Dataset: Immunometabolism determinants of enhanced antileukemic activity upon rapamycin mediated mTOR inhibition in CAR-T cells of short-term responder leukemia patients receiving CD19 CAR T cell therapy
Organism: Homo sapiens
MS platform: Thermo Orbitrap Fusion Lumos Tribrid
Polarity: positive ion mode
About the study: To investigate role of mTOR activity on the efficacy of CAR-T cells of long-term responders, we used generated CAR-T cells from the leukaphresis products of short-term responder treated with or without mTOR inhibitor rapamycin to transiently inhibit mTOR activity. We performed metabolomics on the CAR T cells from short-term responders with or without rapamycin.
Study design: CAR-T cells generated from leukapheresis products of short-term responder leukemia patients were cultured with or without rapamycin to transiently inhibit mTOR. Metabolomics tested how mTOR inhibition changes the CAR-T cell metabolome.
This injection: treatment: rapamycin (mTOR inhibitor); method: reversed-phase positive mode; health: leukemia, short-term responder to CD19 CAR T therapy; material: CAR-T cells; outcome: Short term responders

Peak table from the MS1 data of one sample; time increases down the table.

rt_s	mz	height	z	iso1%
600	118.086	1.3e6	-	-
600	123.080	5.9e5	-	-
600	113.964	1.6e6	-	-
600	358.207	5.0e5	1	16
601	180.066	2.0e6	1	8
601	115.075	3.8e5	-	-
602	138.091	1.7e6	-	-
602	125.060	6.2e5	-	-
602	128.951	7.0e5	-	-
605	115.075	8.4e5	1	7
605	128.951	7.6e5	-	-
605	248.222	5.7e5	1	17
607	448.275	3.1e5	1	18
607	204.123	2.8e5	-	-
607	371.227	8.2e5	1	16
607	232.155	3.2e5	-	-
608	111.020	4.4e5	-	-
610	402.233	4.7e5	1	22
611	113.964	1.6e6	-	-
613	149.023	3.4e5	-	-
614	264.196	3.9e5	-	-
615	118.086	1.1e6	-	-
615	415.254	5.2e5	1	22
616	123.080	6.7e5	-	-
616	113.964	1.6e6	-	-
616	215.125	1.0e6	1	9
616	238.201	3.2e5	-	-
617	118.086	1.1e6	-	-
617	111.020	5.5e5	-	-
617	259.116	5.5e5	1	15
617	193.143	2.9e5	-	-
618	446.259	4.2e5	1	24
621	118.086	1.1e6	-	-
621	123.080	7.8e5	-	-
622	459.280	4.1e5	-	-
623	123.040	4.1e5	-	-
623	118.086	1.1e6	-	-
624	113.964	1.8e6	-	-
624	125.986	6.7e5	-	-
625	490.286	4.0e5	1	22
627	580.354	2.9e5	1	22
628	520.333	2.1e6	1	23
628	170.118	4.4e5	-	-
628	503.306	3.1e5	-	-
629	225.078	4.2e5	-	-
629	240.181	2.9e5	-	-
630	118.086	1.1e6	-	-
631	534.312	3.5e5	-	-
631	779.610	9.4e5	-	-
631	714.558	8.0e5	-	-
631	857.469	7.1e5	-	-
631	714.643	7.0e5	-	-
632	779.518	8.9e5	-	-
632	714.726	7.5e5	-	-
632	1071.333	7.0e5	-	-
632	952.408	5.8e5	3	114
632	1071.583	5.7e5	-	-
632	714.894	4.9e5	-	-
632	857.169	4.8e5	2	100
632	952.854	4.8e5	-	-
632	659.748	4.5e5	-	-
632	714.476	3.8e5	3	162
632	779.883	3.7e5	-	-
632	176.972	3.2e5	-	-
632	1224.379	2.9e5	-	-
633	857.569	6.8e5	-	-
633	857.369	6.7e5	-	-
633	779.700	4.8e5	-	-
633	779.336	4.6e5	-	-
633	659.903	4.4e5	-	-
633	1071.458	4.2e5	-	-
633	952.297	3.6e5	3	212
633	659.825	3.4e5	-	-
633	1071.210	3.0e5	2	178
633	564.359	1.8e6	1	27
633	952.520	8.0e5	-	-
633	779.427	5.3e5	-	-
633	779.792	4.7e5	-	-
633	278.211	3.4e5	-	-
633	857.770	3.0e5	-	-
634	857.269	6.1e5	-	-
635	1071.834	3.9e5	-	-
635	128.951	7.7e5	-	-
636	306.191	8.3e5	-	-
637	578.338	3.1e5	-	-
638	608.385	1.5e6	1	32
638	283.115	4.5e5	1	13
639	123.080	9.9e5	-	-
641	622.364	3.0e5	-	-
642	123.080	1.2e6	-	-
642	336.238	2.8e5	-	-
643	652.411	1.3e6	1	33
645	199.988	6.2e5	-	-
645	172.133	3.4e5	-	-
645	111.080	5.0e5	-	-
646	450.270	4.4e5	1	24
647	696.438	5.4e5	1	43
647	348.723	4.0e5	2	30
648	237.148	1.2e6	1	15
648	111.080	1.0e6	1	9
648	357.236	7.6e5	2	28
648	111.020	7.3e5	-	-
649	123.080	1.3e6	-	-
649	216.160	3.1e5	-	-
650	740.463	3.2e5	1	43
651	379.249	9.0e5	2	34
651	370.735	4.2e5	2	39
652	118.086	9.2e5	-	-
653	123.080	1.4e6	-	-
655	401.262	7.6e5	2	52
655	218.139	5.1e5	-	-
655	392.749	4.1e5	2	46
656	245.138	8.7e5	1	14
657	285.131	7.5e5	-	-
657	423.275	7.4e5	2	45
657	414.762	2.8e5	2	58
658	273.167	1.5e6	1	8
658	251.185	9.9e5	1	14
658	169.977	1.0e6	-	-
659	271.115	7.7e5	1	15
659	228.232	3.1e5	-	-
660	294.191	7.5e5	-	-
660	218.212	6.8e5	-	-
660	300.181	3.7e5	-	-
660	330.191	3.6e5	-	-
660	445.288	5.7e5	2	49
661	274.201	5.3e5	-	-
662	223.094	3.1e5	-	-
663	352.233	1.4e6	1	20
663	201.112	4.6e5	-	-
663	294.155	1.0e6	-	-
663	322.186	7.3e5	-	-
663	246.170	4.8e5	-	-
663	277.128	4.4e5	-	-
664	299.110	1.6e6	1	12
665	109.101	1.2e6	-	-
665	321.131	6.7e5	1	17
665	299.149	4.7e5	-	-
665	467.301	4.5e5	2	62
667	118.086	1.1e6	-	-
667	144.175	3.2e5	-	-
667	489.314	2.8e5	-	-
667	123.080	1.5e6	-	-
667	186.222	1.3e6	-	-
667	392.228	5.4e5	1	23
669	102.034	5.6e5	-	-
669	139.018	3.2e5	-	-
670	434.275	6.1e5	1	36
670	279.120	4.8e5	-	-
670	219.138	3.5e5	-	-
670	274.165	8.9e5	1	15
670	302.196	8.2e5	-	-
674	123.080	1.6e6	-	-
677	244.154	3.8e5	-	-
677	123.080	1.7e6	-	-
677	163.133	1.1e6	-	-
677	185.115	5.3e5	-	-
678	290.196	7.4e5	1	17
678	229.144	6.4e5	-	-
678	262.165	4.3e5	-	-
679	228.160	3.5e5	-	-
680	434.275	5.3e5	1	30
682	246.134	5.6e5	-	-
682	229.107	3.7e5	-	-
682	186.149	3.3e5	-	-
684	216.159	5.6e5	-	-
684	198.149	8.4e5	-	-
685	410.275	3.2e5	-	-
686	242.175	1.4e6	1	14
686	282.168	4.3e5	-	-
688	309.227	9.9e5	1	19
688	331.207	7.5e5	-	-
688	260.186	3.0e5	-	-
689	285.206	2.9e5	-	-
691	244.191	5.1e5	-	-
691	272.176	2.9e5	-	-
691	152.016	1.7e6	-	-
693	215.128	6.6e5	-	-
693	237.110	4.2e5	-	-
694	233.079	3.3e5	-	-
695	253.162	6.8e5	-	-
695	318.228	5.3e5	-	-
695	144.138	1.3e6	-	-
696	330.191	3.6e5	-	-
697	311.165	9.0e5	-	-
697	171.149	4.6e5	-	-
698	185.117	3.1e5	-	-
698	167.013	5.4e5	-	-
700	295.153	1.4e6	1	17
700	335.147	5.3e5	-	-
700	332.225	3.4e5	-	-
701	385.147	7.0e5	-	-
701	380.191	6.0e5	-	-
701	408.223	4.3e5	-	-
702	271.172	1.8e6	-	-
702	348.238	4.9e5	-	-
703	217.957	4.5e5	-	-
704	273.169	3.2e5	-	-
704	256.154	3.0e5	-	-
705	242.175	6.9e5	-	-
707	270.160	3.6e5	-	-
708	283.190	1.7e6	1	17
708	323.184	1.2e6	1	16
709	262.238	6.1e5	-	-
709	184.170	5.3e5	-	-
709	166.159	3.3e5	-	-
709	149.132	3.0e5	-	-
710	256.191	1.6e6	-	-
710	252.157	1.3e6	-	-
710	327.160	5.0e5	-	-
710	251.146	4.0e5	-	-
710	296.184	3.9e5	-	-
712	1069.545	3.8e5	-	-
713	222.147	7.6e5	-	-
713	183.138	3.6e5	-	-
714	309.149	5.7e5	-	-
714	398.275	2.8e5	-	-
715	258.170	5.2e5	-	-
716	384.295	7.7e5	-	-
716	367.269	6.4e5	-	-
716	277.107	4.4e5	-	-
716	315.179	4.4e5	-	-
716	389.251	4.6e5	-	-
716	136.022	4.6e5	-	-
716	353.145	3.2e5	-	-
718	216.196	8.2e5	-	-
718	198.185	2.9e5	-	-
719	334.222	7.7e5	-	-
719	363.178	3.6e5	-	-
720	314.196	3.2e5	-	-
721	111.020	1.9e6	-	-
721	229.144	9.0e5	-	-
722	263.164	8.8e5	-	-
722	382.280	3.0e5	-	-
723	281.175	1.3e6	-	-
723	316.212	7.6e5	-	-
723	321.167	1.4e6	-	-
724	258.206	5.9e5	-	-
724	241.180	5.6e5	-	-
728	311.269	1.5e6	1	20
729	213.148	9.6e5	-	-
729	301.165	3.5e5	-	-
730	471.183	7.2e5	-	-
730	408.223	6.8e5	-	-
730	466.228	5.0e5	-	-
730	227.146	2.9e5	-	-
731	257.057	1.3e6	-	-
731	230.175	8.7e5	-	-
731	274.084	6.8e5	-	-
731	413.178	4.9e5	-	-
732	279.039	5.0e5	-	-
732	159.080	4.2e5	-	-
732	345.131	3.1e5	-	-
733	198.185	1.6e6	-	-
733	270.185	1.1e6	-	-
733	180.175	8.7e5	-	-
733	339.141	5.6e5	-	-
733	163.148	4.9e5	-	-
733	227.164	3.7e5	-	-
733	359.206	2.9e5	-	-
733	181.159	4.2e5	-	-
733	313.237	3.2e5	-	-
734	299.185	5.1e5	-	-
736	209.154	8.3e5	-	-
736	253.105	4.8e5	-	-
738	214.253	1.2e6	1	15
738	424.254	3.3e5	-	-
738	241.180	3.0e5	-	-
739	232.191	5.1e5	-	-
740	236.162	1.8e6	1	17
740	442.337	1.4e6	1	26
740	200.237	1.2e6	-	-
740	327.142	1.1e6	-	-
740	425.311	4.8e5	-	-
741	322.186	1.2e6	-	-
741	197.154	1.1e6	-	-
741	179.143	5.9e5	-	-
741	215.164	4.3e5	-	-
741	415.232	3.8e5	-	-
741	111.522	2.8e5	-	-
742	230.248	1.8e6	1	14
742	350.217	8.9e5	-	-
742	396.223	7.7e5	-	-
742	286.958	6.9e5	-	-
742	284.961	6.8e5	-	-
744	401.178	1.1e6	-	-
745	475.215	6.0e5	-	-
745	268.191	4.7e5	-	-
745	422.275	2.9e5	-	-
746	243.159	7.9e5	-	-
746	238.180	4.6e5	-	-
746	470.259	3.7e5	-	-
746	225.185	3.4e5	-	-
746	462.270	3.4e5	-	-
746	286.201	3.3e5	-	-
747	272.258	1.0e6	-	-
747	392.264	4.5e5	-	-
747	254.248	2.9e5	-	-
747	228.196	2.8e5	-	-
747	256.191	4.3e5	-	-
748	200.237	8.8e5	-	-
748	440.322	5.9e5	-	-
748	349.162	4.0e5	-	-
748	370.192	3.1e5	-	-
749	351.215	1.0e6	1	19
749	226.180	9.5e5	-	-
749	258.196	6.7e5	-	-
749	167.143	5.1e5	-	-
749	533.257	4.8e5	-	-
749	311.222	1.3e6	-	-
749	344.207	9.8e5	-	-
749	408.259	5.9e5	-	-
750	288.290	7.7e5	-	-
750	255.195	4.8e5	-	-
750	401.158	3.1e5	-	-
751	261.110	5.1e5	-	-
751	293.137	4.0e5	-	-
751	386.187	3.9e5	-	-
751	379.173	3.5e5	-	-
752	444.228	4.2e5	-	-
752	163.075	3.7e5	-	-
752	557.220	5.7e5	-	-
752	552.265	4.5e5	-	-
752	304.212	3.1e5	-	-
753	214.253	1.3e6	-	-
754	518.264	3.0e5	-	-
755	240.196	4.7e5	-	-
755	258.206	4.4e5	-	-
756	297.186	7.8e5	-	-
756	288.290	6.3e5	-	-
756	295.170	1.2e6	-	-
756	230.248	8.7e5	-	-
757	199.169	1.2e6	-	-
757	151.148	3.2e5	-	-
757	365.194	7.1e5	-	-
758	297.169	9.8e5	-	-
760	300.217	3.6e5	-	-
761	571.309	4.3e5	-	-
761	591.298	3.9e5	-	-
761	274.201	3.5e5	-	-
761	313.181	5.0e5	-	-
762	500.379	1.3e6	1	33
762	483.353	2.9e5	-	-
762	239.201	5.5e5	-	-
762	192.138	4.5e5	-	-
762	227.164	3.1e5	-	-
763	291.196	1.0e6	-	-
763	344.243	7.0e5	-	-
763	362.181	3.5e5	-	-
763	369.351	2.9e5	-	-
765	451.231	4.8e5	-	-
765	335.221	2.9e5	-	-
765	258.206	2.8e5	-	-
766	429.248	5.8e5	-	-
766	327.217	5.3e5	-	-
766	229.180	4.9e5	-	-
766	335.184	4.3e5	-	-
766	183.174	3.4e5	-	-
766	211.169	1.1e6	-	-
766	193.159	1.1e6	-	-
766	175.148	7.2e5	-	-
766	191.143	3.7e5	-	-
766	300.181	3.1e5	-	-
767	301.076	1.6e6	-	-
767	349.199	1.3e6	1	20
767	273.188	8.8e5	-	-
767	575.304	5.7e5	-	-
767	557.179	4.8e5	-	-
768	293.109	6.5e5	-	-
768	422.275	2.9e5	-	-
769	251.201	1.8e6	-	-
769	302.233	7.6e5	-	-
769	411.237	5.0e5	-	-
769	434.275	4.5e5	-	-
769	152.047	3.0e5	-	-
769	477.230	2.9e5	-	-
769	203.143	2.9e5	-	-
769	475.252	2.9e5	-	-
769	302.306	1.3e6	-	-
769	316.175	3.7e5	-	-
770	343.188	7.5e5	-	-
770	498.364	4.9e5	-	-
770	379.211	3.8e5	-	-
770	321.205	3.7e5	-	-
770	426.306	3.0e5	-	-
771	258.279	4.0e5	-	-
771	382.244	3.0e5	-	-
772	223.169	1.1e6	-	-
772	339.216	4.0e5	-	-
772	502.269	3.1e5	-	-
772	262.178	1.5e6	-	-
773	239.183	1.1e6	-	-
773	248.059	5.3e5	-	-
773	460.223	3.0e5	-	-
774	224.063	6.2e5	-	-
774	225.061	4.8e5	-	-
774	241.180	4.3e5	-	-
774	541.262	2.9e5	-	-
774	272.186	4.6e5	-	-
774	225.196	4.4e5	-	-
